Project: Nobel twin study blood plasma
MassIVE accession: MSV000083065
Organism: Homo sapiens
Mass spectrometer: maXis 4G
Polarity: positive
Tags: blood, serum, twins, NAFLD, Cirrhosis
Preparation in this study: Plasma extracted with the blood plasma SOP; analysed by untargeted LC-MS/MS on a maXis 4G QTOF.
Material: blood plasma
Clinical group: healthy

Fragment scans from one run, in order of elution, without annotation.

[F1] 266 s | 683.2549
```
333.1451[100]
529.2072[94]
315.0990[77]
190.0858[73]
461.1560[66]
629.2264[64]
647.2330[58]
683.2625[54]
479.1662[51]
271.1069[43]
188.0713[38]
530.2068[35]
187.0828[32]
231.1145[31]
333.1124[30]
199.0894[29]
547.2175[29]
317.1164[28]
```

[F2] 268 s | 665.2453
```
315.1356[100]
333.1082[61]
188.0720[60]
315.0963[43]
187.0855[16]
443.1440[15]
269.0932[15]
273.1223[14]
316.1335[13]
444.1545[13]
334.1101[12]
232.0841[11]
529.2050[11]
233.0906[10]
511.2211[10]
241.0990[9]
528.2013[9]
316.1115[9]
```

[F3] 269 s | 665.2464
```
315.1334[100]
333.1087[83]
188.0700[43]
315.0997[37]
334.1098[20]
316.1324[16]
233.0899[13]
160.0768[11]
443.1471[10]
243.1110[8]
529.2092[8]
629.2164[8]
316.1029[7]
205.0912[6]
241.0991[6]
270.0982[5]
269.0907[5]
187.0912[5]
```

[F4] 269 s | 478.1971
```
478.1986[100]
300.1599[82]
215.0710[29]
451.2072[17]
269.1307[17]
164.1042[15]
450.2032[15]
112.0778[13]
223.0938[12]
373.1794[12]
476.1843[11]
461.1808[10]
301.1628[9]
197.0534[9]
405.1672[9]
433.1868[9]
173.0668[9]
308.1308[9]
```

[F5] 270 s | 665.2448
```
333.1096[100]
315.1343[94]
315.1026[50]
233.0921[38]
316.1328[28]
443.1473[26]
205.0987[25]
162.0540[25]
188.0701[17]
232.0853[16]
187.0863[15]
511.1955[13]
162.0758[12]
189.0739[11]
461.1552[11]
334.1077[11]
297.0845[10]
425.1342[9]
```

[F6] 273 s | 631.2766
```
480.2156[100]
478.1979[23]
631.2761[21]
450.1999[15]
464.1890[12]
273.1192[10]
303.1412[10]
452.2244[10]
479.2039[10]
76.0409[10]
175.1186[10]
323.0923[9]
481.2231[9]
595.2357[9]
226.0955[9]
571.2201[9]
299.1391[8]
301.9209[8]
```

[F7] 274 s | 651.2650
```
651.2641[100]
427.1494[23]
284.1149[20]
301.1188[19]
217.0934[19]
255.1154[17]
243.1064[17]
175.0872[16]
327.1371[16]
317.1184[15]
299.1353[14]
242.1027[13]
616.2687[13]
197.0930[12]
409.1420[12]
231.1136[12]
445.1590[12]
633.2748[11]
```

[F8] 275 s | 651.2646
```
651.2699[100]
299.1410[35]
283.1129[24]
427.1514[15]
317.1150[13]
255.1134[12]
318.2864[12]
285.1237[11]
177.0995[11]
301.1125[11]
326.1186[11]
425.2212[11]
256.1132[10]
238.0679[10]
470.1641[10]
617.2586[10]
364.1213[9]
381.0140[9]
```

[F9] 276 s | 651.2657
```
651.2601[100]
190.0862[52]
301.1154[39]
427.1464[34]
317.1202[23]
649.2475[22]
173.0711[21]
268.0989[21]
649.3049[21]
419.1619[19]
513.0957[19]
189.0989[18]
213.0621[18]
351.1400[18]
364.1355[18]
590.0547[18]
302.0952[17]
338.1144[17]
```

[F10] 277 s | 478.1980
```
478.2018[100]
300.1533[35]
476.1867[19]
346.1524[17]
432.1444[14]
390.1805[13]
318.1605[12]
315.1412[11]
275.1427[11]
450.2106[11]
152.0714[11]
153.1149[10]
367.9654[9]
405.1632[9]
169.0735[9]
373.8803[8]
225.0231[8]
277.0154[8]
```

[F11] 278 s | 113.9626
```
113.9634[100]
86.0683[8]
```

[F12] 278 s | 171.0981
```
171.0981[100]
126.0904[41]
131.9311[19]
115.0104[14]
110.9767[14]
84.9607[12]
122.0177[11]
131.0041[11]
158.0405[10]
125.9733[9]
130.0071[9]
149.0775[8]
139.9584[8]
142.0952[8]
143.9795[8]
95.0879[6]
149.9387[6]
155.0648[6]
```

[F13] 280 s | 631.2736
```
480.2153[100]
478.1965[83]
631.2777[48]
450.2029[46]
481.2183[41]
285.1265[24]
390.1798[23]
374.1795[21]
479.2089[21]
297.1165[21]
299.1367[21]
246.9876[20]
378.1596[20]
371.1063[20]
343.1339[19]
585.1541[19]
156.9490[18]
255.1971[18]
```

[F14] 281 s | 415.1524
```
142.9367[100]
415.1556[29]
255.2100[19]
243.1560[16]
359.1161[15]
413.2687[14]
355.2231[13]
270.2216[13]
197.1396[12]
256.2072[12]
236.8952[12]
353.1993[11]
234.1926[11]
350.1097[10]
79.0527[10]
291.1457[10]
163.1481[10]
145.0965[9]
```

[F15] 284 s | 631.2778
```
299.1390[100]
480.2096[43]
631.2758[34]
359.1483[30]
255.1500[29]
385.3126[28]
345.1522[25]
404.3208[25]
479.2036[25]
461.3204[24]
273.1162[23]
371.1506[23]
526.1422[22]
620.2098[22]
370.1256[21]
532.7307[21]
266.9282[19]
609.2520[19]
```

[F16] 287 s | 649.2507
```
299.1389[100]
129.1008[16]
445.1538[12]
297.1269[10]
302.1196[10]
300.1469[9]
632.2463[9]
268.0972[7]
84.0837[7]
513.2064[7]
229.0947[7]
649.2538[6]
630.1013[6]
144.0751[6]
130.1064[5]
450.0886[5]
533.0620[5]
407.1214[5]
```

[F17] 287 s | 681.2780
```
299.1380[100]
429.1677[45]
679.2270[27]
681.2770[22]
300.1422[21]
225.1021[18]
315.1012[14]
212.1292[12]
288.1001[12]
238.1290[11]
301.1414[11]
271.1415[11]
207.1148[11]
428.2015[10]
172.0720[10]
430.1825[10]
331.1231[9]
633.7209[9]
```

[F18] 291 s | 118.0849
```
118.0858[100]
75.7356[15]
87.0487[9]
77.1400[5]
```

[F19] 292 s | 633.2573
```
299.1391[100]
633.2551[36]
427.1526[17]
631.2313[14]
300.1487[9]
197.1071[7]
317.1155[7]
429.1617[7]
399.3224[6]
122.0974[6]
353.1488[6]
255.2141[5]
205.0282[5]
195.0969[5]
226.1125[5]
615.2305[5]
184.0712[5]
210.0911[5]
```

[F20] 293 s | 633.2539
```
299.1374[100]
633.2570[34]
300.1411[18]
240.1203[11]
427.1543[10]
430.1734[7]
129.0973[6]
212.0970[6]
349.1432[6]
411.1556[6]
282.1107[5]
301.1464[5]
353.1499[5]
335.1573[5]
271.1489[4]
212.1276[4]
317.1105[4]
229.0908[4]
```

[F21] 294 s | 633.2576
```
299.1412[100]
633.2559[43]
427.1519[41]
429.1647[23]
210.1233[14]
214.0815[13]
327.1368[13]
355.1579[13]
210.0820[13]
568.3040[13]
271.1366[12]
238.1279[11]
428.1632[11]
82.9924[11]
416.1523[11]
162.0546[10]
229.1059[10]
244.1091[10]
```

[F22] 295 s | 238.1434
```
238.1443[100]
178.1227[49]
179.1283[5]
136.1103[3]
148.0757[2]
```

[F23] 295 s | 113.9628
```
113.9632[100]
100.9447[14]
101.1357[11]
```

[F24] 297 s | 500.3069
```
464.2816[100]
465.2864[35]
498.2932[16]
133.0992[15]
208.0629[14]
255.2081[12]
482.3026[11]
189.1234[11]
325.1034[10]
347.0370[10]
86.0964[9]
443.0177[9]
274.1109[9]
200.1121[9]
237.0079[9]
249.9788[9]
474.1914[9]
121.0972[8]
```

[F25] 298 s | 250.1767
```
250.1797[100]
245.9661[12]
121.0606[10]
163.0106[9]
163.1472[8]
205.1200[8]
106.9944[7]
189.1286[7]
174.8797[6]
233.1531[6]
191.9122[6]
220.9375[4]
149.9827[3]
```

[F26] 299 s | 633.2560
```
299.1387[100]
633.2574[32]
299.0983[13]
300.1419[13]
298.1310[11]
271.1042[10]
345.1435[10]
181.0877[10]
313.1212[8]
248.0962[8]
429.1729[8]
148.0735[8]
427.1463[7]
597.2247[7]
306.0673[7]
225.0995[6]
238.1145[6]
346.1493[6]
```

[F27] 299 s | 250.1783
```
118.0631[100]
226.9957[98]
79.0544[91]
175.0725[80]
98.9723[76]
95.0861[71]
229.0548[71]
227.0444[67]
181.1223[44]
224.0690[40]
210.0596[24]
```

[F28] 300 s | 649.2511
```
299.1388[100]
475.3371[39]
427.1488[26]
445.1650[22]
513.2148[22]
300.1357[19]
300.1113[15]
232.0833[13]
302.1278[12]
205.0966[11]
199.0835[10]
159.1141[10]
256.1101[9]
315.0923[9]
417.3364[9]
333.1114[9]
418.3440[8]
492.2179[8]
```

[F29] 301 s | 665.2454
```
333.1093[100]
315.0975[97]
315.1397[90]
529.2084[78]
205.0939[50]
548.2202[49]
188.0718[48]
187.0876[46]
334.1256[42]
253.0908[34]
629.2271[30]
630.2307[28]
233.0896[28]
296.1609[27]
172.0781[26]
314.1183[25]
313.1187[24]
530.2201[24]
```

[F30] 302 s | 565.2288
```
341.1112[100]
529.2156[78]
359.1230[75]
207.1117[72]
387.2135[62]
313.1167[44]
229.0961[44]
257.0920[40]
358.1376[37]
361.1363[37]
162.0929[36]
231.1123[35]
314.1208[34]
317.1143[34]
342.1056[30]
164.0948[30]
530.2319[30]
215.0807[28]
```
